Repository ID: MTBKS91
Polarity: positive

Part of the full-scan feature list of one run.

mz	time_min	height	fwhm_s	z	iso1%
215.993	0.71	2.7e4	5	-	-
160.181	0.73	1.8e5	7	-	-
268.948	0.73	1.0e5	4	1	28
353.947	0.73	8.5e4	6	-	-
143.997	0.75	2.5e5	4	-	-
105.003	0.75	2.1e5	4	1	6
156.014	0.75	1.8e5	4	1	6
423.955	0.75	1.6e5	3	-	-
280.993	0.75	1.6e5	4	-	-
141.051	0.75	1.4e5	6	-	-
169.046	0.75	1.4e5	6	-	-
309.975	0.75	1.4e5	4	-	-
286.958	0.75	1.3e5	4	1	29
198.940	0.75	1.2e5	4	-	-
139.018	0.75	1.2e5	6	-	-
234.961	0.75	1.1e5	4	-	-
398.906	0.75	9.5e4	3	-	-
255.944	0.75	9.4e4	4	-	-
400.939	0.75	8.4e4	3	-	-
102.970	0.75	8.2e4	4	-	-
164.067	0.75	7.6e4	6	-	-
139.527	0.75	6.5e4	3	-	-
214.918	0.75	6.1e4	4	-	-
142.035	0.75	6.0e4	4	-	-
284.925	0.75	5.4e4	4	-	-
442.878	0.75	5.3e4	3	-	-
512.886	0.75	5.2e4	3	-	-
439.932	0.75	5.2e4	3	-	-
256.015	0.75	4.9e4	3	-	-
330.931	0.75	4.8e4	3	-	-
382.928	0.75	4.8e4	3	-	-
132.998	0.75	4.7e4	4	-	-
136.008	0.75	4.4e4	4	-	-
372.944	0.75	4.4e4	3	-	-
214.005	0.75	4.2e4	4	-	-
311.972	0.75	3.8e4	3	-	-
251.160	0.75	3.6e4	6	-	-
118.035	0.75	3.3e4	4	-	-
328.898	0.75	3.2e4	3	-	-
400.903	0.75	3.1e4	3	-	-
240.953	0.75	3.0e4	4	-	-
245.994	0.75	2.9e4	4	-	-
147.516	0.75	2.7e4	4	-	-
114.040	0.75	2.7e4	4	-	-
115.011	0.75	2.6e4	4	-	-
369.924	0.75	2.5e4	3	-	-
426.902	0.77	1.0e5	3	-	-
231.035	0.77	3.0e4	6	-	-
147.113	0.79	2.1e5	4	-	-
156.077	0.79	1.1e5	4	-	-
234.181	0.79	7.6e4	7	-	-
320.866	0.81	2.4e5	4	-	-
390.852	0.81	1.7e5	4	-	-
227.116	0.81	1.5e5	4	-	-
143.050	0.81	1.5e5	5	-	-
131.542	0.81	1.1e5	6	-	-
336.949	0.81	1.0e5	4	-	-
410.985	0.81	4.3e4	5	-	-
265.023	0.81	4.1e4	6	-	-
122.537	0.81	3.1e4	5	-	-
394.981	0.81	2.7e4	6	-	-
174.896	0.83	2.6e5	5	-	-
249.045	0.83	2.5e5	7	1	9
124.923	0.83	1.3e5	5	-	-
190.912	0.83	9.0e4	5	-	-
442.796	0.83	8.8e4	5	-	-
284.137	0.83	7.8e4	5	-	-
209.957	0.83	4.9e4	5	-	-
374.905	0.83	4.3e4	5	-	-
304.986	0.83	3.3e4	5	-	-
213.075	0.83	3.1e4	5	-	-
224.986	0.85	2.0e5	6	-	-
256.983	0.85	1.9e5	5	-	-
345.889	0.85	1.2e5	5	-	-
208.973	0.85	8.2e4	5	-	-
247.913	0.85	6.7e4	5	-	-
374.937	0.85	5.1e4	5	-	-
392.909	0.85	4.6e4	5	-	-
287.014	0.85	4.0e4	5	-	-
270.962	0.85	3.0e4	6	-	-
245.954	0.85	2.9e4	5	-	-
241.008	0.85	2.6e4	5	-	-
261.928	0.86	2.9e5	6	-	-
192.055	0.86	2.1e5	7	-	-
223.972	0.86	2.0e5	6	-	-
138.054	0.86	1.0e5	3	-	-
429.240	0.86	8.0e4	12	-	-
445.087	0.86	3.3e4	6	-	-
383.103	0.86	2.8e4	5	-	-
309.058	0.88	9.8e4	7	-	-
465.041	0.88	7.1e4	3	-	-
189.016	0.88	6.0e4	8	-	-
183.050	0.88	4.2e4	21	-	-
297.093	0.88	3.8e4	6	-	-
344.999	0.88	3.3e4	6	-	-
290.076	0.90	2.3e5	7	2	25
383.116	0.90	1.9e5	6	-	-
247.022	0.90	1.5e5	10	-	-
167.022	0.90	1.5e5	5	-	-
273.082	0.90	1.3e5	6	2	21
218.089	0.90	1.1e5	8	-	-
372.119	0.90	1.1e5	6	-	-
219.971	0.90	1.1e5	8	-	-
517.012	0.90	8.3e4	11	-	-
357.250	0.90	7.9e4	10	-	-
283.086	0.90	7.1e4	6	-	-
381.059	0.90	6.6e4	7	-	-
189.135	0.90	5.8e4	7	-	-
307.250	0.90	5.7e4	6	-	-
169.058	0.90	5.3e4	6	-	-
261.037	0.90	4.8e4	11	-	-
273.265	0.90	2.9e4	7	-	-
270.119	0.92	2.7e5	7	-	-
293.064	0.92	2.5e5	6	-	-
273.049	0.92	2.1e5	8	-	-
260.053	0.92	1.1e5	6	-	-
383.248	0.92	6.8e4	11	-	-
231.026	0.92	6.8e4	10	-	-
183.005	0.92	5.5e4	13	-	-
746.996	0.92	4.6e4	8	-	-
246.181	0.92	4.5e4	10	-	-
309.041	0.92	4.3e4	9	-	-
263.074	0.92	3.0e4	13	-	-
369.250	0.92	2.9e4	6	-	-
258.110	0.94	2.6e5	14	-	-
156.077	0.94	2.5e5	7	-	-
345.323	0.94	2.1e5	8	1	15
233.042	0.94	2.0e5	7	-	-
191.103	0.94	1.4e5	6	-	-
536.885	0.94	1.1e5	7	-	-
217.011	0.94	9.9e4	7	-	-
252.972	0.94	8.4e4	11	-	-
455.116	0.94	8.0e4	10	-	-
378.929	0.94	6.9e4	11	-	-
161.092	0.94	6.9e4	9	-	-
301.296	0.94	6.8e4	8	-	-
766.868	0.94	5.9e4	6	-	-
253.071	0.94	5.4e4	8	-	-
321.058	0.94	5.0e4	8	-	-
266.124	0.94	4.5e4	9	-	-
229.071	0.94	4.2e4	10	-	-
422.106	0.94	4.1e4	13	-	-
277.069	0.94	3.8e4	10	-	-
500.927	0.94	3.7e4	9	-	-
404.879	0.94	3.6e4	13	-	-
538.883	0.94	3.2e4	8	-	-
337.090	0.96	2.6e5	10	1	11
307.043	0.96	2.4e5	11	-	-
256.082	0.96	2.3e5	9	-	-
498.929	0.96	2.2e5	9	-	-
513.122	0.96	2.1e5	8	1	14
271.081	0.96	2.1e5	8	-	-
487.179	0.96	1.5e5	7	-	-
307.103	0.96	1.3e5	7	1	14
423.982	0.96	1.3e5	8	-	-
301.043	0.96	1.1e5	9	-	-
609.190	0.96	1.1e5	9	1	26
533.127	0.96	1.0e5	7	1	19
174.076	0.96	8.6e4	16	-	-
332.134	0.96	8.4e4	10	-	-
490.177	0.96	8.4e4	10	-	-
411.090	0.96	8.2e4	14	-	-
787.103	0.96	8.0e4	9	1	41
653.965	0.96	8.0e4	6	-	-
423.090	0.96	7.9e4	10	-	-
305.027	0.96	7.7e4	9	-	-
728.912	0.96	7.7e4	6	-	-
595.089	0.96	7.7e4	10	-	-
335.064	0.96	7.5e4	15	-	-
247.081	0.96	7.5e4	9	-	-
276.048	0.96	6.4e4	10	-	-
400.955	0.96	6.3e4	7	-	-
631.148	0.96	5.9e4	13	-	-
725.153	0.96	5.5e4	9	-	-
432.171	0.96	5.3e4	10	-	-
371.338	0.96	5.2e4	9	-	-
173.165	0.96	5.1e4	9	-	-
395.079	0.96	4.9e4	3	-	-
883.949	0.96	4.4e4	8	-	-
241.071	0.96	4.4e4	7	-	-
259.081	0.96	3.7e4	7	-	-
384.002	0.96	3.7e4	9	-	-
309.129	0.96	3.7e4	6	-	-
773.115	0.96	3.7e4	7	-	-
1227.393	0.96	3.6e4	10	1	49
252.108	0.96	3.6e4	10	-	-
160.097	0.96	3.6e4	8	-	-
630.938	0.96	3.3e4	7	-	-
471.209	0.96	3.2e4	7	-	-
446.187	0.96	3.2e4	6	-	-
187.108	0.96	3.1e4	7	-	-
310.113	0.96	3.1e4	10	-	-
265.092	0.96	2.9e4	8	-	-
397.075	0.96	2.8e4	10	-	-
438.101	0.96	2.7e4	8	-	-
330.059	0.96	2.7e4	7	-	-
199.060	0.96	2.6e4	11	-	-
324.129	0.96	2.5e4	9	-	-
683.143	0.98	2.9e5	10	1	22
575.131	0.98	2.9e5	14	1	16
377.049	0.98	2.6e5	9	1	10
322.055	0.98	2.5e5	10	-	-
369.323	0.98	1.9e5	9	1	19
335.095	0.98	1.4e5	10	-	-
282.120	0.98	1.2e5	9	-	-
339.155	0.98	9.5e4	9	-	-
391.082	0.98	8.4e4	8	-	-
766.098	0.98	8.1e4	9	1	30
335.038	0.98	7.7e4	8	-	-
645.164	0.98	7.5e4	9	1	40
393.079	0.98	7.4e4	8	-	-
120.065	0.98	7.2e4	14	-	-
406.111	0.98	6.9e4	10	-	-
362.999	0.98	6.4e4	14	-	-
307.079	0.98	6.1e4	8	-	-
300.192	0.98	5.3e4	8	-	-
363.069	0.98	4.9e4	10	-	-
402.021	0.98	4.9e4	9	-	-
298.150	0.98	4.2e4	6	-	-
256.129	0.98	4.1e4	8	-	-
206.152	0.98	3.4e4	10	-	-
206.102	0.98	3.3e4	12	-	-
743.071	0.98	3.3e4	8	-	-
381.045	0.98	3.2e4	15	-	-
381.052	0.98	3.1e4	9	-	-
616.009	0.98	3.1e4	9	-	-
344.091	0.98	3.1e4	8	-	-
500.117	0.98	3.1e4	9	-	-
246.097	0.98	3.1e4	12	-	-
349.068	0.98	3.0e4	9	-	-
435.126	0.98	2.9e4	11	-	-
381.037	0.98	2.8e4	11	-	-
291.069	0.98	2.6e4	13	-	-
150.077	0.98	2.6e4	6	-	-
284.099	1.00	2.7e5	10	1	9
305.064	1.00	2.7e5	11	1	6
393.043	1.00	2.4e5	8	1	12
391.100	1.00	2.1e5	8	-	-
391.128	1.00	2.0e5	7	-	-
473.106	1.00	2.0e5	10	-	-
229.155	1.00	1.0e5	9	-	-
335.074	1.00	8.7e4	15	-	-
270.181	1.00	6.3e4	9	-	-
635.158	1.00	6.2e4	10	-	-
138.058	1.00	6.2e4	14	-	-
205.118	1.00	5.8e4	8	-	-
476.161	1.00	5.5e4	17	-	-
147.080	1.00	5.2e4	18	-	-
391.183	1.00	4.7e4	8	-	-
356.138	1.00	4.7e4	7	-	-
349.090	1.00	4.7e4	9	-	-
664.116	1.00	4.3e4	11	-	-
232.013	1.00	3.4e4	9	-	-
229.975	1.00	3.4e4	10	-	-
381.113	1.00	3.3e4	14	-	-
381.049	1.00	3.1e4	15	-	-
719.173	1.00	3.0e4	10	-	-
129.018	1.02	2.3e5	10	-	-
241.155	1.02	1.6e5	13	-	-
304.151	1.02	1.6e5	17	-	-
184.073	1.02	1.5e5	14	-	-
182.081	1.02	1.2e5	8	-	-
558.122	1.02	1.1e5	15	-	-
587.094	1.02	9.9e4	12	1	37
669.154	1.02	9.0e4	9	-	-
527.158	1.02	6.4e4	15	-	-
185.165	1.02	5.7e4	9	-	-
324.059	1.02	4.4e4	15	-	-
446.250	1.02	4.1e4	13	-	-
250.041	1.02	3.8e4	7	-	-
330.073	1.02	3.0e4	7	-	-
102.055	1.02	2.5e4	14	-	-
391.017	1.03	1.2e5	8	-	-
443.095	1.03	9.7e4	9	-	-
133.061	1.03	8.4e4	16	-	-
540.143	1.03	5.4e4	10	-	-
390.996	1.03	4.7e4	9	-	-
559.116	1.03	4.6e4	13	-	-
231.001	1.03	4.4e4	9	-	-
121.065	1.03	3.9e4	8	-	-
266.163	1.03	3.8e4	9	-	-
147.071	1.03	3.2e4	9	-	-
170.081	1.03	3.0e4	11	-	-
147.071	1.03	2.6e4	9	-	-
803.080	1.03	2.6e4	11	-	-
417.116	1.05	1.3e5	13	1	14
444.987	1.05	8.2e4	15	-	-
332.074	1.05	6.6e4	11	-	-
531.318	1.05	5.1e4	12	-	-
159.065	1.05	4.9e4	20	-	-
298.993	1.05	2.9e4	13	-	-
407.031	1.07	2.1e5	14	-	-
230.997	1.07	4.8e4	13	-	-
362.097	1.07	3.9e4	12	-	-
377.056	1.07	3.5e4	13	-	-
693.053	1.07	3.0e4	15	-	-
177.076	1.09	3.7e4	14	-	-
409.028	1.09	3.1e4	12	-	-
291.084	1.09	3.0e4	13	-	-
573.097	1.11	1.2e5	16	1	18
397.064	1.11	8.4e4	15	-	-
425.078	1.11	5.1e4	14	-	-
214.011	1.11	4.5e4	9	-	-
377.085	1.11	3.6e4	16	-	-
463.070	1.11	3.1e4	12	-	-
383.065	1.11	2.7e4	13	-	-
360.150	1.13	1.7e5	19	1	11
396.070	1.13	8.6e4	15	-	-
589.070	1.13	4.2e4	19	-	-
287.053	1.15	6.1e4	18	-	-
493.044	1.15	5.3e4	14	-	-
446.975	1.15	3.0e4	13	-	-
591.108	1.16	1.2e5	22	-	-
176.055	1.16	3.1e4	14	-	-
296.058	1.18	1.2e5	14	-	-
168.065	1.20	2.7e5	17	-	-
175.060	1.20	5.3e4	35	-	-
126.055	1.20	4.9e4	39	-	-
279.093	1.20	4.3e4	59	-	-
191.039	1.20	2.8e4	14	-	-
202.071	1.20	2.6e4	51	-	-
290.076	1.21	1.4e5	14	-	-
426.009	1.21	8.1e4	12	-	-
170.045	1.21	7.7e4	10	-	-
111.044	1.21	4.9e4	37	-	-
191.055	1.21	4.2e4	30	-	-
206.026	1.21	3.6e4	16	-	-
205.090	1.23	1.9e5	22	-	-
109.028	1.23	1.3e5	77	-	-
325.043	1.23	7.5e4	14	-	-
281.071	1.23	5.8e4	12	2	26
129.054	1.23	4.1e4	37	-	-
193.071	1.23	2.9e4	26	-	-
204.091	1.23	2.7e4	19	-	-
210.037	1.23	2.6e4	16	-	-
340.124	1.25	2.4e5	8	1	8
385.092	1.25	8.8e4	7	1	10
200.044	1.25	6.8e4	15	-	-
125.023	1.25	2.7e4	51	-	-
161.044	1.26	2.9e5	34	-	-
115.039	1.26	2.2e5	28	-	-
411.045	1.26	1.4e5	17	1	9
345.079	1.26	1.2e5	10	1	9
288.060	1.26	8.3e4	4	-	-
294.042	1.26	7.4e4	4	2	20
133.049	1.26	6.7e4	27	-	-
280.071	1.26	6.4e4	4	-	-
113.023	1.26	5.4e4	24	-	-
157.049	1.26	4.9e4	38	-	-
379.045	1.26	4.4e4	8	-	-
330.139	1.26	3.4e4	9	-	-
147.065	1.26	3.1e4	18	-	-
173.044	1.26	2.8e4	22	-	-
393.024	1.26	2.6e4	4	-	-
427.017	1.28	2.0e5	9	1	9
141.018	1.28	1.3e5	6	-	-
117.055	1.28	1.1e5	20	-	-
179.055	1.28	8.3e4	21	-	-
210.097	1.28	5.5e4	14	-	-
175.023	1.30	2.8e5	4	-	-
147.029	1.30	2.6e5	4	-	-
139.002	1.30	1.4e5	4	-	-
346.047	1.30	1.4e5	5	-	-
130.086	1.30	1.3e5	6	-	-
386.026	1.30	4.9e4	5	-	-
300.024	1.30	3.4e4	5	-	-
143.034	1.31	2.8e5	84	-	-
157.013	1.31	2.8e5	3	-	-
136.062	1.31	2.7e5	3	-	-
438.981	1.31	1.9e5	13	1	10
256.082	1.31	1.5e5	8	1	8
377.048	1.31	8.8e4	7	-	-
662.214	1.31	8.4e4	8	1	23
308.076	1.31	6.3e4	7	-	-
230.986	1.31	6.1e4	10	-	-
587.094	1.31	3.8e4	13	-	-
348.050	1.31	3.5e4	6	-	-
301.044	1.31	3.3e4	7	-	-
282.049	1.31	2.6e4	7	-	-
487.179	1.33	2.8e5	6	1	13
162.076	1.33	2.1e5	11	-	-
238.092	1.33	1.9e5	7	-	-
393.043	1.33	1.6e5	8	1	13
664.116	1.33	8.3e4	7	1	25
695.133	1.33	3.5e4	5	-	-
215.012	1.33	2.9e4	11	-	-
220.081	1.33	2.5e4	8	-	-
282.120	1.35	2.6e5	6	1	8
332.562	1.35	1.4e5	6	2	23
324.050	1.35	1.3e5	6	-	-
179.048	1.35	1.1e5	6	-	-
372.114	1.35	9.1e4	7	1	10
233.059	1.35	7.3e4	6	-	-
324.059	1.35	7.2e4	6	-	-
756.082	1.35	6.0e4	8	1	23
172.060	1.35	5.3e4	9	-	-
291.065	1.35	5.2e4	6	-	-
263.087	1.35	5.2e4	7	-	-
337.077	1.35	4.9e4	7	-	-
306.527	1.35	4.6e4	7	-	-
